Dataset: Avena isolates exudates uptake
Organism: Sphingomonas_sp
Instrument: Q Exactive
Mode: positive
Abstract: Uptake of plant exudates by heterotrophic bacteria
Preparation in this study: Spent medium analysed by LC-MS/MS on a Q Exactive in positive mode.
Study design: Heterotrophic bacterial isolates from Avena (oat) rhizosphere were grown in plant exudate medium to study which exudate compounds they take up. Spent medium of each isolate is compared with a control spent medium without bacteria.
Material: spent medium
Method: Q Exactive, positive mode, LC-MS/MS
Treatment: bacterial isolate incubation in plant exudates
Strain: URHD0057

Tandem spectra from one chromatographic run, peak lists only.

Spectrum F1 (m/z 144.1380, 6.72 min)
#Peak m/z	rel_int
55.055	20
62.061	100
69.034	1
70.066	2
83.086	17
85.029	3
98.097	1
121.967	6
144.139	6

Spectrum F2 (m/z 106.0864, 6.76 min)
#Peak m/z	rel_int
58.066	100
59.069	1
62.061	1
88.076	12
89.084	11
91.055	2
106.087	89

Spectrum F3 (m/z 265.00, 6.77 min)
#Peak m/z	rel_int
103.892	1
107.078	1
223.977	33
241.988	100
256.003	23
265.004	72

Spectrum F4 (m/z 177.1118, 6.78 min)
#Peak m/z	rel_int
57.035	2
57.071	100
58.074	3
85.066	70
86.069	2
87.045	2
88.022	12
103.076	8
149.024	10
159.102	16

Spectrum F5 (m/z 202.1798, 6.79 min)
#Peak m/z	rel_int
57.071	1
62.061	20
85.066	2
102.092	51
103.096	1
123.118	1
146.118	1
202.181	100

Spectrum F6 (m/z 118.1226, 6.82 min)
#Peak m/z	rel_int
58.066	13
59.074	10
72.082	20
74.097	8
85.085	1
91.055	5
93.070	1
100.113	39
101.116	1
118.123	100

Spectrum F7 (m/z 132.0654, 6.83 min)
#Peak m/z	rel_int
58.066	4
60.045	100
61.041	4
68.051	7
72.045	8
73.029	15
86.061	3
91.055	3
114.056	9
132.066	22

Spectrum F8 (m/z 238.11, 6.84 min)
#Peak m/z	rel_int
60.045	11
72.045	10
121.065	15
136.996	7
164.991	9
175.076	16
222.134	7
238.108	100

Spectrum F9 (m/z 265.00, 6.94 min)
#Peak m/z	rel_int
147.016	2
196.966	4
223.977	36
241.988	100
256.004	24

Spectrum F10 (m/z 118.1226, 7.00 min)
#Peak m/z	rel_int
58.066	6
59.074	5
72.082	20
73.085	1
74.097	7
86.097	1
91.055	2
100.113	40
101.116	2
118.123	100

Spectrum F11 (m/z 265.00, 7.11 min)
#Peak m/z	rel_int
65.994	3
70.958	4
223.978	40
241.988	100
256.004	28
265.004	80

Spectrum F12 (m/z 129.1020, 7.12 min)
#Peak m/z	rel_int
70.066	19
71.050	3
83.061	6
84.082	10
88.077	7
97.077	4
98.072	9
111.092	13
112.076	9
129.103	100

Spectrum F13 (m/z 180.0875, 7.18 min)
#Peak m/z	rel_int
98.976	15
116.987	16
130.853	3
134.997	11
135.952	3
180.088	100

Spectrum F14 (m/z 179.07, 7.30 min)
#Peak m/z	rel_int
57.035	12
79.055	11
88.022	3
105.034	100
106.037	4
120.992	2
123.045	24
179.072	25

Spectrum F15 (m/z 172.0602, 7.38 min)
#Peak m/z	rel_int
72.045	19
82.030	22
82.066	19
84.045	15
89.072	15
100.040	21
126.055	100
128.035	59
154.050	26
172.061	67

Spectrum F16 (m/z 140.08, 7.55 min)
#Peak m/z	rel_int
56.966	11
57.936	2
71.953	7
74.097	3
98.976	56
110.078	2
111.082	100
116.987	59
134.997	35
140.080	2

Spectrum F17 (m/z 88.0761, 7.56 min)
#Peak m/z	rel_int
70.066	31
71.069	1
72.045	4
72.082	22
88.077	100

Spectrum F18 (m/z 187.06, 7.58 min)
#Peak m/z	rel_int
83.086	15
88.022	85
104.993	10
142.087	3
187.058	100

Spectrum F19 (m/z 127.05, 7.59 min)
#Peak m/z	rel_int
69.901	1
83.061	17
99.091	3
110.079	12
127.051	100

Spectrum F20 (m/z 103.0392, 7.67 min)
#Peak m/z	rel_int
58.066	28
62.930	5
74.061	8
74.097	36
103.040	100

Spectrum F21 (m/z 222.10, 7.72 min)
#Peak m/z	rel_int
58.066	100
91.055	5
98.976	6
116.987	9
119.050	63
136.062	34
160.145	4
163.039	6
178.123	69
222.097	31

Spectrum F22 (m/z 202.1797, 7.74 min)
#Peak m/z	rel_int
62.061	19
97.903	2
102.092	49
202.181	100

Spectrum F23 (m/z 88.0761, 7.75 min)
#Peak m/z	rel_int
70.066	29
72.045	5
72.082	13
88.076	100

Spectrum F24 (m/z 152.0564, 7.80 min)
#Peak m/z	rel_int
58.066	19
59.074	23
134.059	4
152.057	100

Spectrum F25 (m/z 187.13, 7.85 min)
#Peak m/z	rel_int
73.020	2
83.086	16
88.022	100
104.993	5
105.049	6
111.998	3
122.910	2
125.976	2
187.127	45

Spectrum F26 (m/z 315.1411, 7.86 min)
#Peak m/z	rel_int
56.023	6
67.012	6
91.055	10
165.109	7
315.143	100

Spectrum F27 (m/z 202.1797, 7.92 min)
#Peak m/z	rel_int
62.061	16
102.092	42
111.094	3
191.895	3
202.181	100

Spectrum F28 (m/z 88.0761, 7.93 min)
#Peak m/z	rel_int
70.066	28
71.069	1
72.045	6
72.082	12
88.076	100

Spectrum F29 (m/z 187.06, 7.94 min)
#Peak m/z	rel_int
57.071	1
83.086	6
85.997	1
88.022	36
97.102	1
104.993	4
178.927	1
187.058	100

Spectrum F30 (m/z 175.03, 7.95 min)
#Peak m/z	rel_int
69.034	2
98.985	7
104.071	1
114.073	1
128.101	9
129.022	13
129.105	100
140.080	4
157.017	30
175.027	41

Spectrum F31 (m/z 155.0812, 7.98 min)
#Peak m/z	rel_int
58.066	5
67.930	4
71.022	4
84.096	4
95.061	98
102.108	5
137.071	100
149.972	5
155.082	75

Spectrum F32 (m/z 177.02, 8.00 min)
#Peak m/z	rel_int
88.022	6
111.082	2
129.105	100
131.019	5
140.079	3
147.919	1
149.024	7
151.009	1
159.013	13

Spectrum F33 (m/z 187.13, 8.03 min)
#Peak m/z	rel_int
83.086	18
88.022	100
96.859	3
104.993	5
142.069	4
144.950	3
165.846	3
187.127	35

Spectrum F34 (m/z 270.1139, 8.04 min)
#Peak m/z	rel_int
60.045	100
67.046	6
75.039	5
86.042	34
104.052	75
108.971	6
182.128	8
210.210	7
239.041	7

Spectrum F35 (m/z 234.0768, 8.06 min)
#Peak m/z	rel_int
112.074	44
144.993	100
189.132	5
234.078	57

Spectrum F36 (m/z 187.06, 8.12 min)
#Peak m/z	rel_int
62.983	3
83.087	15
88.022	100
104.993	6
130.939	3
187.058	45

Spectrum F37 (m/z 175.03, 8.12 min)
#Peak m/z	rel_int
50.960	3
85.099	2
98.985	14
128.102	10
129.022	32
129.105	100
130.962	2
156.065	3
157.017	58
175.028	87

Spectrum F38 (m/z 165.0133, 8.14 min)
#Peak m/z	rel_int
62.983	76
85.068	6
91.055	6
119.020	46
124.026	8
142.036	100
143.036	8
160.046	14
165.014	62

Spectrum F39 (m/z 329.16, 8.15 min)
#Peak m/z	rel_int
57.036	4
96.951	6
98.985	100
174.993	23
176.989	9
227.921	6
326.308	6
329.157	43

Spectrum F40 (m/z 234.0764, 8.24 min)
#Peak m/z	rel_int
76.006	5
112.074	29
144.994	100
159.021	5
231.785	5
234.077	53

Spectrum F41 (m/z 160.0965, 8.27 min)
#Peak m/z	rel_int
56.949	1
70.066	47
81.103	2
88.076	3
114.055	3
114.092	71
118.967	2
133.065	2
142.087	9
160.097	100

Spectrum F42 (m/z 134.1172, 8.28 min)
#Peak m/z	rel_int
58.066	2
73.066	2
98.097	100
99.101	3
107.086	2
116.108	29
134.118	40

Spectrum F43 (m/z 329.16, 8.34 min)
#Peak m/z	rel_int
98.985	100
104.064	5
174.993	22
176.990	7
305.059	6
329.157	81

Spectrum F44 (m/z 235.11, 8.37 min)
#Peak m/z	rel_int
112.074	8
144.993	29
235.108	100

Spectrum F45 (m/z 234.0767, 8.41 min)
#Peak m/z	rel_int
63.968	4
112.074	32
134.027	6
144.993	100
177.825	6
234.078	50

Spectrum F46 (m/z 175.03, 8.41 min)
#Peak m/z	rel_int
98.985	54
129.022	37
129.105	69
156.077	8
157.017	72
175.028	100

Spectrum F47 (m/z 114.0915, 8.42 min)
#Peak m/z	rel_int
68.051	2
69.071	5
70.066	6
72.082	2
79.055	5
86.061	4
95.061	2
96.081	4
97.077	2
114.092	100

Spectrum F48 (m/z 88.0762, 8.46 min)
#Peak m/z	rel_int
70.066	31
72.045	4
72.082	17
88.077	100

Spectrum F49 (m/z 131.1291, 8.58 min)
#Peak m/z	rel_int
60.057	33
72.082	100
114.092	11
114.103	18
131.129	7

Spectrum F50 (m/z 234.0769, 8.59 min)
#Peak m/z	rel_int
93.038	4
106.011	4
112.074	36
144.993	100
234.077	55

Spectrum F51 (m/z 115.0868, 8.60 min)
#Peak m/z	rel_int
57.063	1
69.071	1
70.066	22
71.050	1
79.055	1
83.033	1
88.077	5
97.077	12
98.061	22
115.087	100

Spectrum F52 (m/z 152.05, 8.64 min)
#Peak m/z	rel_int
53.897	3
58.066	31
59.074	25
61.893	4
75.984	4
134.060	5
152.048	100

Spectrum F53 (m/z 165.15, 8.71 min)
#Peak m/z	rel_int
88.107	100
101.009	9
119.019	52
124.025	12
137.030	16
142.035	94
143.036	9
148.128	51
160.046	19
165.154	4

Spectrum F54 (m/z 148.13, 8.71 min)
#Peak m/z	rel_int
57.021	3
65.040	5
88.076	13
88.107	100
105.914	3
121.029	44
148.127	42

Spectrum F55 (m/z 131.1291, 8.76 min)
#Peak m/z	rel_int
60.057	49
70.066	6
72.082	100
73.066	6
81.084	2
90.092	4
114.103	28
131.130	14

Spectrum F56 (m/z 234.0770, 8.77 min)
#Peak m/z	rel_int
57.065	5
63.033	5
112.074	30
113.928	7
144.993	100
234.077	44

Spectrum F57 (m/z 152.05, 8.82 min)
#Peak m/z	rel_int
58.066	29
59.074	28
136.028	4
152.048	100

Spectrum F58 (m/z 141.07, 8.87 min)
#Peak m/z	rel_int
56.966	16
71.953	7
81.046	19
98.976	82
116.986	73
117.990	5
119.020	12
123.056	100
134.997	58
141.066	34

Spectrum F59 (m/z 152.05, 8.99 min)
#Peak m/z	rel_int
58.066	27
59.074	24
65.099	3
90.927	4
152.048	100

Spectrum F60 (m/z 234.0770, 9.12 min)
#Peak m/z	rel_int
53.911	5
112.074	49
144.993	100
217.231	6
231.896	6
234.078	45

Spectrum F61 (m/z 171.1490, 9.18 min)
#Peak m/z	rel_int
72.045	55
77.870	2
83.087	14
89.072	100
171.150	85

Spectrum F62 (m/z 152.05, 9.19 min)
#Peak m/z	rel_int
58.066	29
59.074	34
132.066	4
152.048	100

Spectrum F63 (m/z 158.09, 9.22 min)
#Peak m/z	rel_int
70.066	7
98.976	39
112.088	36
116.973	100
116.987	28
131.996	11
134.997	10
148.963	7
152.970	25
158.093	91

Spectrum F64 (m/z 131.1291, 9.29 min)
#Peak m/z	rel_int
57.035	2
60.057	47
70.066	1
72.082	100
88.077	1
97.077	5
100.051	1
114.103	26
125.080	1
131.130	17

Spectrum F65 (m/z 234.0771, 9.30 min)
#Peak m/z	rel_int
88.023	5
90.862	4
95.861	4
112.074	39
144.993	100
234.077	65

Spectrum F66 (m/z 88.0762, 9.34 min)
#Peak m/z	rel_int
68.050	1
70.066	44
72.045	4
72.082	16
88.077	100

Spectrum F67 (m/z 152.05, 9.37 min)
#Peak m/z	rel_int
58.066	20
59.074	39
129.164	4
132.152	4
152.048	100

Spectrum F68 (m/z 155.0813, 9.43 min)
#Peak m/z	rel_int
58.066	9
59.074	4
69.996	3
95.061	70
109.077	5
131.962	17
137.071	100
149.973	20
155.082	45

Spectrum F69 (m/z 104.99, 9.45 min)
#Peak m/z	rel_int
60.045	1
62.061	3
70.066	82
88.077	100

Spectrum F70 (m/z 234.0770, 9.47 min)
#Peak m/z	rel_int
54.896	4
70.025	4
94.110	4
112.074	44
125.960	4
144.993	100
179.022	4
221.226	4
234.078	53

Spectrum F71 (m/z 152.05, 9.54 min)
#Peak m/z	rel_int
58.066	30
59.074	28
60.015	3
66.066	3
120.133	4
134.060	6
152.048	100

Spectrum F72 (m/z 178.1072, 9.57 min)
#Peak m/z	rel_int
88.022	37
118.087	100
151.935	4
160.097	6
178.108	31

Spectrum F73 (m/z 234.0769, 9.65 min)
#Peak m/z	rel_int
56.084	3
81.891	3
112.074	38
144.993	100
234.078	50

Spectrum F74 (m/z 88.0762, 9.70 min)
#Peak m/z	rel_int
68.051	1
70.066	35
72.045	5
72.082	16
88.077	100

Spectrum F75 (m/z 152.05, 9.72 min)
#Peak m/z	rel_int
58.066	29
59.074	38
73.008	3
152.048	100

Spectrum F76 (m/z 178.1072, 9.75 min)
#Peak m/z	rel_int
58.066	2
88.022	16
88.077	11
104.071	2
114.092	16
118.087	3
132.102	100
133.106	2
160.097	2
178.108	85

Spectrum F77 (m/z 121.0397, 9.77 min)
#Peak m/z	rel_int
68.963	3
93.046	33
121.040	100

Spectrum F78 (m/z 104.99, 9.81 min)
#Peak m/z	rel_int
58.066	14
60.045	25
70.066	83
88.077	100

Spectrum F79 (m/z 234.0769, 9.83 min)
#Peak m/z	rel_int
110.099	2
112.074	36
144.993	100
209.174	3
234.077	52

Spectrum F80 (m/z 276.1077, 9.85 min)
#Peak m/z	rel_int
104.095	5
126.055	34
127.097	6
138.055	100
144.066	12
146.848	6
168.066	36
186.076	9
267.237	5

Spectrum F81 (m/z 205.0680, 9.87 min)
#Peak m/z	rel_int
57.071	23
65.942	3
81.968	4
116.054	16
142.036	27
149.024	100
163.969	5
205.069	38

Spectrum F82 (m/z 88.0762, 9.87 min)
#Peak m/z	rel_int
70.066	35
72.045	4
72.082	17
88.077	100

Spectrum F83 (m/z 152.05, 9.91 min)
#Peak m/z	rel_int
55.995	3
58.066	30
59.074	33
59.076	4
59.922	4
79.022	31
134.061	7
135.044	5
152.048	100

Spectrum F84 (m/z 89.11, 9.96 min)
#Peak m/z	rel_int
70.066	39
71.069	3
72.045	22
72.082	100

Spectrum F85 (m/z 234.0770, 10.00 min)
#Peak m/z	rel_int
66.889	2
112.074	38
128.961	2
144.993	100
145.997	3
192.010	3
234.078	40

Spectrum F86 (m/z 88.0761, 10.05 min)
#Peak m/z	rel_int
68.050	1
70.066	40
72.045	5
72.082	16
88.076	100

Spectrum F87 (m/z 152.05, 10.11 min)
#Peak m/z	rel_int
58.066	26
59.074	44
97.001	4
117.075	4
134.061	8
152.048	100

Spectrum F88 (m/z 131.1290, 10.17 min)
#Peak m/z	rel_int
60.057	45
71.050	7
71.061	1
72.045	2
72.082	100
95.049	3
97.077	3
110.078	2
114.103	25
131.129	18

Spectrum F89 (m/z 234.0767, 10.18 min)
#Peak m/z	rel_int
63.077	2
70.884	2
82.086	2
112.074	37
144.993	100
234.077	51

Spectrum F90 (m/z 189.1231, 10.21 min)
#Peak m/z	rel_int
70.066	29
112.076	100
113.080	3
126.092	3
129.103	15
130.087	11
149.024	3
154.087	2
172.097	11
189.124	27

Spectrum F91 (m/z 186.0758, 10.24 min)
#Peak m/z	rel_int
88.022	14
100.076	6
112.076	12
114.055	13
128.071	40
130.087	14
140.071	44
143.045	10
158.082	100
186.076	62

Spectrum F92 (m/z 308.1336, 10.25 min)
#Peak m/z	rel_int
80.949	10
82.946	2
85.029	7
97.029	2
100.070	2
100.076	13
110.060	3
128.071	12
146.081	100

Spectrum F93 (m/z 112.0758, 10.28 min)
#Peak m/z	rel_int
53.003	5
55.055	3
67.055	52
69.071	15
70.066	79
84.082	10
94.066	41
95.050	18
95.061	31
112.076	100

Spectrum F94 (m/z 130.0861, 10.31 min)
#Peak m/z	rel_int
60.045	3
60.057	8
70.066	100
71.050	3
71.069	6
72.082	20
84.045	20
112.076	5
114.103	7
130.087	19

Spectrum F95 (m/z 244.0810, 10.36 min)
#Peak m/z	rel_int
83.893	5
84.045	10
97.029	51
130.050	100
226.072	22

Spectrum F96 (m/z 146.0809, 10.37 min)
#Peak m/z	rel_int
69.034	5
72.045	5
79.078	5
82.066	55
85.029	11
99.056	6
100.040	9
100.076	100
128.071	86
146.082	61

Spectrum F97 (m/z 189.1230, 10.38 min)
#Peak m/z	rel_int
70.066	29
112.076	100
113.080	3
129.103	16
130.087	10
154.087	1
172.097	10
189.124	28

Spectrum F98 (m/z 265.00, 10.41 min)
#Peak m/z	rel_int
62.916	5
103.040	6
183.865	5
215.802	5
223.977	32
241.988	100
256.004	26

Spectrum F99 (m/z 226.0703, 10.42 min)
#Peak m/z	rel_int
60.045	100
69.071	28
70.074	3
84.045	14
90.056	6
97.029	54
107.049	3
130.050	39
180.066	19
226.073	22

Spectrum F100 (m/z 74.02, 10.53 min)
#Peak m/z	rel_int
51.333	84
52.933	100

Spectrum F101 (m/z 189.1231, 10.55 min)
#Peak m/z	rel_int
70.066	28
112.076	100
113.080	5
126.092	2
129.103	17
130.087	10
149.024	2
154.086	3
172.097	11
189.124	29

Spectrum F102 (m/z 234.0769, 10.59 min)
#Peak m/z	rel_int
70.012	4
112.074	41
144.993	100
160.994	5
234.077	46

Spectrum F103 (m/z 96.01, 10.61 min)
#Peak m/z	rel_int
67.055	99
68.050	100
74.004	21

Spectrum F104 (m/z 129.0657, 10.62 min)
#Peak m/z	rel_int
56.050	3
70.066	8
82.066	2
82.103	1
83.061	100
84.045	20
102.055	2
129.066	92

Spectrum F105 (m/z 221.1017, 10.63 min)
#Peak m/z	rel_int
59.050	28
76.020	2
87.045	30
89.060	2
99.045	4
103.040	100
103.076	43
119.071	3
147.065	2
151.150	1

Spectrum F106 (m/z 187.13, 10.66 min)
#Peak m/z	rel_int
55.055	3
83.086	11
88.022	100
141.103	3
187.127	36

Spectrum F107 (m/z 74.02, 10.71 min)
#Peak m/z	rel_int
52.466	16
53.785	14
55.208	14
55.726	16
56.050	100
60.601	15

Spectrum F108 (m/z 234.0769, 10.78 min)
#Peak m/z	rel_int
61.021	5
99.044	7
103.076	6
112.074	29
144.993	100
145.997	7
167.156	6
234.078	58

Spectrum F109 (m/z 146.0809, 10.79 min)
#Peak m/z	rel_int
55.055	10
82.066	100
97.028	2
100.076	56
128.071	43
146.082	83

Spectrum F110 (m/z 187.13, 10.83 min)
#Peak m/z	rel_int
59.991	3
83.086	20
84.893	2
88.022	100
105.049	3
128.071	4
142.069	4
142.087	3
159.810	2
187.127	32

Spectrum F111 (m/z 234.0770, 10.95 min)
#Peak m/z	rel_int
55.950	6
73.030	6
105.998	5
112.074	39
121.834	6
144.993	100
234.076	51

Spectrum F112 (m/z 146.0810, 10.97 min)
#Peak m/z	rel_int
55.055	14
72.045	3
82.066	100
84.938	2
86.061	3
100.076	63
123.965	3
128.071	31
146.082	98

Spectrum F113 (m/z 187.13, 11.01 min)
#Peak m/z	rel_int
70.066	3
83.086	15
88.022	100
104.993	4
128.071	13
138.098	2
142.086	5
153.894	2
187.127	29

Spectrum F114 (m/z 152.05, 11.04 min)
#Peak m/z	rel_int
58.066	34
59.074	38
65.957	3
71.058	3
72.097	3
81.078	3
89.090	7
106.118	3
134.061	5
152.048	100

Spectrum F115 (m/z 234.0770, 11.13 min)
#Peak m/z	rel_int
51.023	4
54.964	4
83.100	4
112.074	32
135.989	5
144.993	100
174.076	19
216.246	6
234.077	51

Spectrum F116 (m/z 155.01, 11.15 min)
#Peak m/z	rel_int
57.034	10
95.061	15
98.985	100
116.855	3
155.011	42

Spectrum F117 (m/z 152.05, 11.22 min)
#Peak m/z	rel_int
58.066	28
59.074	40
63.015	3
134.060	3
152.048	100

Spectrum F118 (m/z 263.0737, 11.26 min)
#Peak m/z	rel_int
70.007	6
71.884	5
73.105	5
104.108	5
104.993	59
165.897	5
180.906	5
198.099	6
263.075	100
